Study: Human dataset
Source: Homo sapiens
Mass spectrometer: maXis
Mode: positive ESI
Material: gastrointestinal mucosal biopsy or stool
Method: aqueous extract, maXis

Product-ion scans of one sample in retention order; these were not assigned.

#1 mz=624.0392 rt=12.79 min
[624.0403, 254]
[622.0368, 9999]
[558.0217, 501]
[541.0146, 171]
[540.0115, 1283]
[477.9944, 558]
[475.9981, 316]
[455.9916, 269]
[415.9775, 171]
[413.9811, 174]
[393.9755, 384]
[351.9628, 113]
[331.9565, 237]
[291.9414, 106]
[290.9310, 102]

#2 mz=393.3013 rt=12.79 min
[393.3034, 1417]
[349.2411, 663]
[328.1810, 956]
[249.1149, 652]
[227.0769, 686]
[203.1422, 675]
[188.0087, 675]
[185.1009, 675]
[185.0062, 698]
[184.9961, 765]
[184.0046, 675]
[177.0083, 787]
[175.0326, 821]
[174.9904, 1631]
[170.9967, 1575]
[170.0379, 900]
[168.0437, 698]
[167.0079, 675]
[160.9910, 765]
[158.9973, 1035]
[157.0165, 1260]
[151.0337, 686]
[150.0295, 956]
[149.0242, 9999]
[143.0013, 799]
[131.0004, 1260]
[121.0265, 1035]
[98.9821, 900]

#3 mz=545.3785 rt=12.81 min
[545.3785, 9999]
[543.4055, 929]
[543.3693, 674]
[494.1351, 801]
[493.9998, 940]
[491.8710, 639]
[479.1783, 662]
[444.8248, 790]
[443.7187, 732]
[425.1669, 697]
[404.3609, 755]
[399.2568, 720]
[398.2883, 697]
[389.2165, 685]
[374.8806, 639]
[351.1379, 697]
[322.2396, 825]
[258.8148, 639]
[237.1680, 697]
[216.9054, 825]
[210.0170, 778]
[204.9776, 813]
[202.0597, 674]
[190.9019, 801]
[175.1208, 720]
[173.0385, 627]
[160.9143, 767]
[125.0319, 755]

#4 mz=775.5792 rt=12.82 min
[775.5809, 9999]
[706.7935, 498]
[673.4802, 525]
[651.7554, 507]
[618.7674, 543]
[579.0922, 454]
[575.2432, 543]
[562.2687, 632]
[545.3218, 783]
[535.9626, 471]
[496.0724, 471]
[459.2099, 729]
[447.7516, 471]
[447.7222, 578]
[444.8793, 507]
[412.7176, 463]
[402.1296, 534]
[370.9691, 569]
[341.3000, 507]
[339.2906, 507]
[331.8443, 454]
[319.0788, 818]
[309.2633, 632]
[286.8076, 489]
[254.1005, 507]
[243.1005, 463]
[184.0703, 2481]
[102.0629, 463]

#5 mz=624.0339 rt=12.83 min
[624.0350, 306]
[622.0300, 9999]
[558.0174, 404]
[541.0071, 168]
[540.0068, 1179]
[477.9885, 493]
[475.9939, 249]
[455.9877, 133]
[415.9738, 172]
[413.9747, 256]
[393.9709, 338]
[351.9578, 147]
[331.9535, 170]

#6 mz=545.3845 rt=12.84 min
[545.3823, 9999]
[515.3836, 983]
[469.3426, 1058]
[457.3087, 1172]
[448.7540, 983]
[413.2715, 1077]
[408.7340, 1039]
[379.3470, 1267]
[374.6654, 964]
[361.2368, 1305]
[349.1816, 1172]
[333.1855, 1739]
[315.9865, 1115]
[310.2953, 1474]
[307.9398, 1039]
[301.2859, 1247]
[284.8080, 1020]
[261.1028, 1001]
[259.2592, 1153]
[217.9102, 1077]
[216.0480, 1115]
[214.0512, 983]
[213.2229, 1115]
[184.8880, 964]
[184.0741, 964]
[179.1199, 983]
[158.9653, 1134]
[146.9776, 1077]

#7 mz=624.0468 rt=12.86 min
[624.0443, 292]
[622.0426, 9999]
[558.0281, 536]
[541.0188, 156]
[540.0175, 1345]
[477.9997, 615]
[476.0034, 380]
[457.9931, 144]
[455.9968, 257]
[415.9804, 235]
[413.9845, 295]
[393.9784, 302]
[351.9682, 127]
[331.9621, 155]
[289.9475, 154]
[269.9414, 170]

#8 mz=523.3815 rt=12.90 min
[523.3845, 9999]
[521.2148, 881]
[459.8261, 914]
[434.4327, 995]
[421.2962, 929]
[367.2122, 929]
[365.0339, 1011]
[363.7465, 995]
[355.0455, 914]
[351.0491, 865]
[349.1820, 914]
[347.0509, 1402]
[342.0352, 995]
[329.3111, 1028]
[317.3272, 1044]
[311.1117, 995]
[298.9510, 914]
[280.8496, 946]
[278.0119, 897]
[272.9575, 1093]
[264.9967, 946]
[240.8382, 1615]
[224.0047, 979]
[185.0787, 979]
[170.2058, 881]
[161.1442, 1158]
[129.0916, 865]
[113.0042, 848]

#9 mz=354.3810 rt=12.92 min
[354.3805, 9999]
[328.9111, 1071]
[312.3087, 911]
[285.3046, 1446]
[284.3024, 4875]
[264.2758, 875]
[254.9433, 947]
[244.9036, 1036]
[230.1443, 1982]
[203.0257, 1053]
[201.0000, 1000]
[197.0181, 857]
[185.0789, 1411]
[185.0086, 893]
[184.0781, 2392]
[156.9828, 982]
[148.0868, 982]
[146.0235, 1000]
[140.9826, 928]
[139.1148, 839]
[136.9965, 1304]
[135.9283, 821]
[125.0029, 1285]
[124.0889, 1178]
[123.1144, 1071]
[111.1169, 1357]
[101.0688, 893]
[100.0780, 1036]

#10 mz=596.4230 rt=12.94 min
[596.4206, 9999]
[506.3495, 3635]
[505.0398, 1554]
[428.1447, 1700]
[421.1444, 1847]
[419.2415, 1671]
[408.1518, 1907]
[403.2273, 1583]
[401.1145, 1788]
[371.2528, 1583]
[361.2029, 1965]
[346.8343, 1700]
[341.0210, 2141]
[328.8312, 1700]
[315.8168, 1994]
[314.2820, 1525]
[301.2822, 1847]
[297.2452, 1612]
[289.1689, 1612]
[287.2314, 2199]
[284.8130, 2317]
[266.9451, 1554]
[260.8358, 1525]
[217.8890, 1700]
[185.9998, 1671]
[179.1272, 1525]
[142.0994, 1642]
[134.0189, 1788]

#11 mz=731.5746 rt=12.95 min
[731.5665, 8837]
[729.5665, 1802]
[601.5273, 976]
[562.1159, 875]
[533.8732, 1010]
[458.6577, 909]
[451.7830, 909]
[435.7585, 1077]
[344.1814, 1229]
[329.8232, 1161]
[308.2990, 926]
[303.7334, 909]
[302.8229, 875]
[300.8200, 926]
[286.9114, 1061]
[285.1894, 842]
[260.8101, 1111]
[252.2715, 1044]
[240.0348, 1044]
[190.0638, 1178]
[185.0826, 2087]
[184.1119, 1279]
[184.0734, 9999]
[146.9847, 875]
[125.0235, 976]
[115.0768, 993]
[66.9766, 1398]
[60.8909, 1229]

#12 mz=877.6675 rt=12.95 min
[877.6678, 9999]
[874.0782, 663]
[861.7588, 734]
[735.7741, 748]
[689.1796, 677]
[686.3698, 734]
[663.5397, 846]
[640.4718, 734]
[602.5467, 621]
[555.6123, 832]
[545.1990, 720]
[544.6700, 606]
[518.6840, 720]
[477.1935, 606]
[425.3893, 776]
[413.2799, 776]
[413.0779, 748]
[382.7423, 635]
[373.2432, 705]
[339.0709, 663]
[337.1830, 875]
[330.1879, 621]
[296.0880, 677]
[288.8237, 804]
[256.9052, 776]
[184.8954, 621]
[184.0762, 1326]
[168.9665, 861]

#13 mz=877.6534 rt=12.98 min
[877.6533, 9999]
[865.5042, 730]
[819.4217, 560]
[810.5693, 705]
[809.5114, 632]
[732.0977, 644]
[690.6590, 669]
[674.4617, 547]
[484.1428, 572]
[449.0817, 693]
[443.7396, 572]
[421.1106, 681]
[417.1673, 657]
[415.8448, 560]
[339.1989, 693]
[330.9753, 572]
[301.1404, 584]
[285.8113, 572]
[263.9978, 644]
[260.8839, 620]
[241.0924, 754]
[221.0844, 572]
[217.1944, 681]
[190.8954, 791]
[188.9095, 644]
[184.8892, 803]
[122.1032, 779]
[117.0906, 644]

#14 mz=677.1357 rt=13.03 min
[677.1338, 9999]
[675.1963, 1277]
[674.5257, 1080]
[655.5151, 1356]
[635.4214, 1100]
[596.1190, 1139]
[485.2925, 1277]
[476.9978, 1572]
[462.5628, 1139]
[450.2944, 1100]
[401.1363, 1139]
[374.1675, 1277]
[359.0473, 1041]
[351.2408, 1218]
[339.1537, 1415]
[336.1768, 1434]
[323.0128, 1100]
[285.8307, 1178]
[284.8055, 1061]
[247.1978, 1120]
[230.1419, 1277]
[230.0544, 1376]
[211.0133, 1257]
[184.0745, 1159]
[146.9143, 1080]
[145.0242, 1257]
[142.9349, 1120]
[123.1175, 1277]

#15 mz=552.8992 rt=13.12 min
[552.9009, 9999]
[551.3687, 2899]
[550.6315, 8070]
[550.2398, 2784]
[518.6231, 3125]
[505.4086, 3125]
[488.7281, 2955]
[369.2045, 3125]
[333.1906, 2671]
[315.3028, 2500]
[309.2890, 3125]
[291.8395, 3182]
[284.8241, 3125]
[282.9034, 2899]
[282.8265, 2899]
[275.1670, 3353]
[265.1631, 2671]
[244.8425, 2955]
[243.8544, 2841]
[230.9402, 2841]
[211.0984, 3579]
[200.0217, 2784]
[188.0340, 3636]
[162.0300, 3125]
[145.0990, 3579]
[142.9496, 2614]
[138.9075, 2899]
[109.1011, 3012]

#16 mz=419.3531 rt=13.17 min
[417.3708, 1029]
[374.0422, 987]
[371.3675, 1193]
[345.9130, 987]
[341.2007, 1152]
[339.2172, 1131]
[330.8237, 1214]
[320.1552, 1276]
[311.0763, 1173]
[298.0375, 1070]
[284.8209, 1091]
[284.2676, 967]
[241.1755, 987]
[229.0248, 1152]
[228.2043, 1070]
[223.1073, 1173]
[213.1179, 1152]
[207.0676, 1152]
[199.0126, 1070]
[184.8940, 1399]
[175.0035, 1235]
[167.0326, 1399]
[156.9620, 1317]
[153.0237, 967]
[149.0236, 9999]
[134.9734, 1193]
[108.0483, 1666]
[81.9547, 1173]

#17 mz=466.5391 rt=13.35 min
[466.5363, 9999]
[423.4022, 897]
[413.2587, 840]
[373.1463, 728]
[369.8705, 742]
[359.2190, 826]
[341.1927, 826]
[335.0994, 840]
[322.1601, 770]
[319.1310, 742]
[299.3558, 728]
[296.3335, 897]
[284.8295, 1050]
[270.2118, 770]
[269.1020, 868]
[255.9211, 882]
[241.0886, 728]
[238.0274, 812]
[236.8666, 728]
[227.0612, 742]
[214.2507, 812]
[210.9380, 911]
[193.0013, 854]
[186.0644, 784]
[181.0286, 826]
[167.0209, 728]
[106.0675, 994]
[91.0529, 854]

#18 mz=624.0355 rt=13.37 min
[624.0356, 252]
[622.0329, 9999]
[558.0182, 488]
[541.0114, 207]
[540.0083, 1323]
[477.9921, 551]
[475.9953, 301]
[457.9815, 120]
[455.9883, 298]
[415.9736, 191]
[413.9776, 224]
[393.9724, 382]
[353.9572, 116]
[351.9625, 126]
[331.9548, 210]
[329.9589, 100]
[269.9384, 118]

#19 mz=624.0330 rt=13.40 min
[624.0324, 307]
[622.0300, 9999]
[558.0164, 434]
[541.0100, 179]
[540.0062, 1291]
[477.9889, 532]
[475.9935, 296]
[457.9823, 116]
[455.9871, 239]
[415.9722, 195]
[413.9760, 174]
[393.9694, 279]
[353.9557, 104]
[331.9547, 159]

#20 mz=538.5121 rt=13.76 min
[536.6034, 252]
[536.5115, 243]
[536.3108, 203]
[535.3106, 349]
[522.5047, 379]
[520.5029, 340]
[502.4856, 312]
[393.0833, 221]
[327.2224, 215]
[313.1966, 200]
[283.2757, 740]
[282.2734, 1681]
[282.2298, 197]
[266.2729, 382]
[265.2679, 2467]
[264.2646, 9999]
[264.0912, 209]
[257.2567, 243]
[256.2556, 379]
[253.2653, 367]
[252.2644, 1748]
[252.0094, 182]
[237.9882, 185]
[235.2852, 185]
[202.8367, 240]
[121.0984, 416]
[109.1051, 227]
[95.0815, 182]

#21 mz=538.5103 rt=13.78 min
[536.5978, 260]
[536.5454, 252]
[520.4993, 352]
[501.5876, 248]
[497.2676, 572]
[481.2618, 280]
[439.2013, 292]
[411.1900, 244]
[402.1072, 252]
[284.2813, 348]
[283.2782, 636]
[282.2737, 2159]
[265.2659, 2344]
[264.2632, 9999]
[262.8936, 252]
[256.2609, 436]
[252.2647, 1844]
[252.2203, 272]
[239.2323, 240]
[232.8672, 292]
[232.0881, 256]
[225.0323, 252]
[184.8820, 416]
[162.9089, 280]
[137.1282, 260]
[118.0825, 268]
[117.0867, 240]
[107.0847, 236]

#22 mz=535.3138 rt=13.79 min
[535.3160, 1643]
[533.3878, 753]
[520.5024, 760]
[502.4962, 404]
[497.2680, 575]
[461.2027, 493]
[445.2708, 547]
[436.3233, 438]
[361.3099, 383]
[321.1466, 445]
[318.7964, 411]
[283.2821, 411]
[282.2729, 1717]
[265.2629, 698]
[264.8600, 486]
[264.2629, 9999]
[263.2676, 390]
[252.2634, 1725]
[251.0694, 417]
[186.8821, 383]
[179.1754, 390]
[171.0611, 390]
[168.0123, 383]
[144.9145, 377]
[141.0500, 390]
[131.0815, 554]
[128.9375, 390]
[123.1182, 397]

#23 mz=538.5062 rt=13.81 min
[536.3142, 263]
[535.3228, 446]
[522.5031, 343]
[521.4995, 308]
[520.5010, 392]
[502.4919, 401]
[497.2713, 290]
[441.2094, 294]
[427.2112, 312]
[345.2231, 299]
[332.1387, 312]
[283.2758, 1257]
[282.2751, 2719]
[265.3126, 326]
[265.2658, 2470]
[264.3081, 384]
[264.2628, 9999]
[264.0191, 268]
[252.2622, 1556]
[236.2487, 326]
[204.8195, 263]
[196.2321, 259]
[195.1144, 259]
[179.1724, 303]
[162.0497, 268]
[129.0569, 285]
[107.0809, 290]
[49.9705, 392]

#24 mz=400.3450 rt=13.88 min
[400.3457, 9999]
[381.2134, 978]
[363.2138, 726]
[361.2692, 753]
[356.9863, 898]
[319.9909, 991]
[319.9625, 779]
[299.1292, 806]
[284.2529, 1136]
[276.9590, 991]
[255.9761, 871]
[247.9301, 766]
[229.9125, 806]
[193.0059, 740]
[192.1398, 898]
[190.8949, 779]
[172.1246, 779]
[147.9514, 740]
[146.9594, 871]
[144.9494, 740]
[131.9718, 832]
[130.9576, 793]
[119.9573, 779]
[118.9644, 806]
[117.9561, 1427]
[116.9684, 740]
[115.9657, 1506]
[98.9587, 713]

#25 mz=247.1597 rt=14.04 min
[245.1743, 528]
[230.1337, 915]
[213.8680, 968]
[206.1371, 1162]
[203.1429, 722]
[190.1580, 862]
[188.0751, 898]
[176.1400, 862]
[164.0993, 951]
[157.9751, 951]
[156.0746, 563]
[155.0458, 986]
[150.0791, 1021]
[149.1285, 828]
[149.0848, 1003]
[149.0679, 546]
[148.0823, 3925]
[146.0521, 1091]
[131.0552, 1109]
[129.0652, 669]
[125.0886, 1180]
[124.0847, 9999]
[93.9632, 898]

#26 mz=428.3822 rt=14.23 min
[428.3821, 9999]
[426.3743, 582]
[425.6619, 453]
[414.3455, 591]
[403.1935, 444]
[366.1599, 527]
[345.0661, 397]
[343.2215, 601]
[331.1377, 508]
[326.2080, 407]
[316.2756, 582]
[255.0608, 407]
[233.1105, 656]
[233.0741, 444]
[231.0332, 407]
[226.9455, 444]
[217.1420, 388]
[213.1071, 518]
[211.2020, 388]
[202.8936, 490]
[190.8959, 388]
[189.0029, 397]
[188.1212, 508]
[162.1240, 444]
[159.0760, 536]
[158.9630, 1044]
[155.9923, 471]
[117.9577, 573]

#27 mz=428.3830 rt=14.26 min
[428.3845, 9999]
[413.3526, 801]
[396.3832, 711]
[375.2740, 812]
[371.1574, 542]
[339.3388, 530]
[338.0402, 835]
[327.2227, 857]
[315.2139, 846]
[301.0382, 711]
[299.1100, 734]
[291.1943, 688]
[273.1329, 643]
[257.0754, 609]
[247.1842, 643]
[233.0843, 496]
[223.1179, 496]
[191.9005, 542]
[190.9929, 598]
[172.1118, 519]
[168.0265, 576]
[159.0040, 632]
[158.9616, 621]
[138.0783, 519]
[136.0885, 632]
[128.9837, 655]
[118.9686, 711]
[90.9755, 1072]

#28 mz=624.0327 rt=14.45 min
[624.0333, 337]
[622.0280, 9999]
[558.0125, 493]
[541.0104, 277]
[540.0045, 1429]
[477.9872, 865]
[475.9930, 407]
[457.9844, 178]
[455.9865, 341]
[415.9705, 348]
[413.9761, 338]
[393.9684, 486]
[354.9400, 108]
[352.9454, 129]
[351.9594, 188]
[331.9541, 212]
[329.9583, 128]
[311.9443, 127]
[291.9417, 131]
[289.9423, 109]
[288.9277, 129]
[267.9363, 106]
[204.9758, 106]
[125.9912, 132]

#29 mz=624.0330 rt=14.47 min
[624.0321, 465]
[622.0274, 9999]
[621.9133, 106]
[558.0124, 655]
[541.0080, 219]
[540.0035, 1800]
[478.9792, 103]
[477.9872, 494]
[475.9906, 393]
[457.9790, 266]
[456.9860, 115]
[455.9860, 449]
[415.9674, 313]
[413.9766, 349]
[395.9572, 115]
[393.9664, 477]
[353.9575, 190]
[352.9466, 106]
[351.9585, 225]
[333.9520, 150]
[331.9513, 423]
[289.9403, 186]
[287.9478, 107]
[269.9387, 189]
[267.9352, 124]
[246.9211, 113]
[244.9251, 111]
[167.9997, 190]

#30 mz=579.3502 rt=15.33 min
[579.3526, 9999]
[577.3285, 2107]
[547.8423, 1548]
[543.5518, 1345]
[498.0991, 1548]
[472.1780, 1498]
[445.1235, 1345]
[375.0889, 1269]
[369.2029, 1244]
[369.0157, 1878]
[359.1885, 1218]
[345.2076, 1294]
[345.0451, 1446]
[343.2216, 2944]
[327.9418, 1878]
[319.1535, 1498]
[310.1100, 1244]
[299.1851, 1269]
[272.0820, 1319]
[271.1418, 1498]
[256.0623, 1599]
[255.0549, 1269]
[245.9506, 1573]
[241.9085, 1573]
[241.1424, 1548]
[223.0966, 1396]
[184.8827, 1218]
[169.0294, 1294]

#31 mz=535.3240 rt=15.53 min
[535.3210, 9999]
[533.4685, 1027]
[533.3240, 2189]
[532.3777, 825]
[469.2325, 926]
[453.7791, 875]
[451.7743, 1061]
[425.1596, 875]
[413.0980, 1027]
[402.2538, 926]
[397.2661, 943]
[371.2529, 825]
[367.1890, 909]
[365.1806, 808]
[363.0603, 808]
[354.8280, 1077]
[301.2109, 1700]
[301.1480, 1077]
[273.1026, 909]
[271.1549, 1010]
[271.1123, 875]
[269.1123, 842]
[240.9171, 943]
[229.0828, 1077]
[228.0971, 1363]
[199.0528, 1027]
[184.8976, 825]
[162.0503, 909]

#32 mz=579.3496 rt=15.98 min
[579.3475, 9999]
[577.3534, 739]
[577.2628, 826]
[535.2598, 870]
[532.8481, 898]
[495.2544, 1102]
[443.1499, 2043]
[442.3301, 797]
[442.1420, 812]
[409.3046, 812]
[375.8858, 840]
[375.0307, 710]
[357.1341, 840]
[356.0868, 840]
[354.9849, 739]
[352.0249, 855]
[343.2129, 754]
[327.2289, 1986]
[326.1943, 1102]
[296.9129, 782]
[289.1009, 768]
[257.1477, 812]
[223.0901, 812]
[214.0802, 1072]
[180.0842, 797]
[168.8922, 754]
[158.9552, 928]
[123.1114, 855]

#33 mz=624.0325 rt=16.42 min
[624.0319, 305]
[622.0288, 9999]
[558.0153, 424]
[541.0079, 199]
[540.0043, 1244]
[477.9879, 579]
[475.9930, 310]
[455.9856, 246]
[415.9726, 216]
[413.9768, 175]
[393.9702, 303]
[351.9600, 149]
[331.9536, 198]
[311.9472, 107]

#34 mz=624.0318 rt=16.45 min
[624.0325, 253]
[622.0287, 9999]
[558.0156, 336]
[541.0071, 106]
[540.0049, 1112]
[477.9877, 460]
[475.9930, 293]
[457.9832, 110]
[455.9859, 238]
[415.9709, 121]
[413.9757, 122]
[393.9695, 290]
[351.9598, 108]
[331.9530, 145]
[289.9421, 119]

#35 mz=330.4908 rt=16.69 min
[282.8827, 2456]
[265.8745, 1324]
[264.8734, 2876]
[254.8902, 1470]
[246.8623, 3054]
[238.8975, 1293]
[236.8781, 3877]
[230.8858, 1357]
[227.8858, 1487]
[226.8950, 5912]
[220.9035, 1761]
[219.8700, 1324]
[218.8694, 3715]
[214.8682, 1114]
[208.8817, 9999]
[206.8867, 1114]
[204.9362, 1260]
[204.8762, 1922]
[202.8738, 5410]
[201.8643, 1907]
[200.8674, 2844]
[190.8717, 8256]
[175.8750, 1163]
[174.8969, 1324]
[172.8614, 7529]
[158.9345, 1405]
[150.0710, 1277]
[144.8950, 1163]

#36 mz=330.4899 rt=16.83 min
[313.2011, 755]
[282.8801, 1235]
[264.8719, 3491]
[254.8848, 1900]
[248.8690, 870]
[247.8608, 826]
[246.9002, 1136]
[246.8619, 3535]
[236.8781, 1394]
[228.8742, 773]
[226.8924, 5488]
[220.8799, 808]
[218.8693, 1581]
[208.8827, 7665]
[202.8718, 3242]
[201.8639, 1936]
[200.8663, 3569]
[197.8877, 1021]
[191.8741, 1616]
[190.8711, 9999]
[188.8779, 1128]
[180.8842, 1421]
[172.8612, 6835]
[162.8754, 1057]
[157.8976, 826]
[156.8900, 755]
[156.8677, 1448]
[125.0705, 1110]

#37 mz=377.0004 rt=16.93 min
[372.7917, 1290]
[355.1915, 2580]
[351.9534, 2043]
[337.8330, 1290]
[337.1767, 1433]
[335.1632, 2903]
[333.1490, 1649]
[316.9830, 2221]
[315.8222, 1236]
[313.2097, 3171]
[308.8072, 1290]
[287.9490, 1899]
[277.0967, 1219]
[270.9175, 1720]
[270.8456, 1379]
[269.9315, 1666]
[254.8470, 1631]
[248.9336, 1344]
[247.9302, 2922]
[246.9185, 1559]
[243.9330, 2688]
[238.8528, 1362]
[208.8804, 1344]
[202.8947, 1308]
[188.0082, 1451]
[133.9677, 1505]
[115.9588, 9999]
[53.0841, 1219]

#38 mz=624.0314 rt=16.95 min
[624.0312, 211]
[622.0287, 9999]
[558.0140, 393]
[541.0063, 158]
[540.0042, 1217]
[477.9874, 543]
[475.9916, 284]
[455.9854, 241]
[415.9714, 189]
[413.9752, 224]
[393.9688, 285]
[351.9586, 106]
[331.9522, 184]
[289.9422, 113]

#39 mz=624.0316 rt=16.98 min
[624.0314, 239]
[622.0283, 9999]
[558.0143, 314]
[541.0051, 167]
[540.0042, 1185]
[477.9874, 490]
[475.9908, 293]
[455.9856, 262]
[415.9705, 187]
[413.9753, 182]
[393.9698, 276]
[331.9520, 176]
[289.9422, 106]
